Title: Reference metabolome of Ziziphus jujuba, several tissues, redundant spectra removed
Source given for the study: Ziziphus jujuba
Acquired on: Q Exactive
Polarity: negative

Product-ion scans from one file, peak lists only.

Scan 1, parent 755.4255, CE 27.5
59.0138:4 61.9883:5 71.0139:4 83.0503:4 163.1131:4 165.1286:4 171.1028:4 197.1184:14 209.1184:100 210.1217:7 211.1342:4 227.1290:15 235.0824:3 253.0928:12 291.1966:16 309.2072:35 310.2105:4

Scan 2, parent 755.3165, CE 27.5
59.0138:39 72.9932:4 119.0505:6 147.0454:100 148.0488:5 165.0559:83 166.0592:5 207.0664:66 208.0697:4

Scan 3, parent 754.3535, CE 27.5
59.0138:4 61.9883:100

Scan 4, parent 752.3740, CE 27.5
61.9883:100

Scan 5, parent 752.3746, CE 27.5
61.9883:100

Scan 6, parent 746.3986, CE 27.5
61.9883:100

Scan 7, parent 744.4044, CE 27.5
61.9883:100

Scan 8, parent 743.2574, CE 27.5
59.0138:5 61.9883:15 71.0139:5 132.0220:4 133.0298:48 134.0385:4 135.0455:22 160.0167:5 161.0247:100 162.0280:5 175.0403:10 177.0559:6 179.0353:18 221.0456:8 251.0561:7 281.0667:13 341.0874:9 743.2564:46

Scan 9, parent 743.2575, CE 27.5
59.0138:6 61.9883:15 71.0139:4 132.0220:4 133.0297:49 134.0385:4 135.0454:22 160.0168:5 161.0246:100 162.0280:5 175.0402:9 177.0558:6 179.0351:19 193.0505:3 221.0457:7 251.0560:7 281.0665:13 341.0876:9 743.2565:49

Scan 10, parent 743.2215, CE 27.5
61.9883:12 93.0347:12 119.0505:13 161.0247:18 163.0403:16 191.0352:39 203.0352:13 205.0506:16 233.0455:57 245.0456:13 263.0558:13 275.0558:12 339.0874:100 340.0905:11 369.0981:37 381.0980:35 387.1086:12 411.1089:11 459.1300:77 460.1334:11 489.1403:14 579.1729:14

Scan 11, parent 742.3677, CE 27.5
61.9883:100 88.9882:9 679.3723:76 680.3753:19

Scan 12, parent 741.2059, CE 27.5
93.0348:15 117.0349:8 119.0505:64 145.0299:10 161.0247:14 163.0403:10 173.0246:11 175.0038:4 189.0196:14 203.0353:4 217.0144:66 218.0179:4 231.0300:9 243.0302:5 337.0719:79 338.0754:10 367.0824:10 457.1141:100 458.1177:15 475.1251:6 577.1574:5 595.1678:4
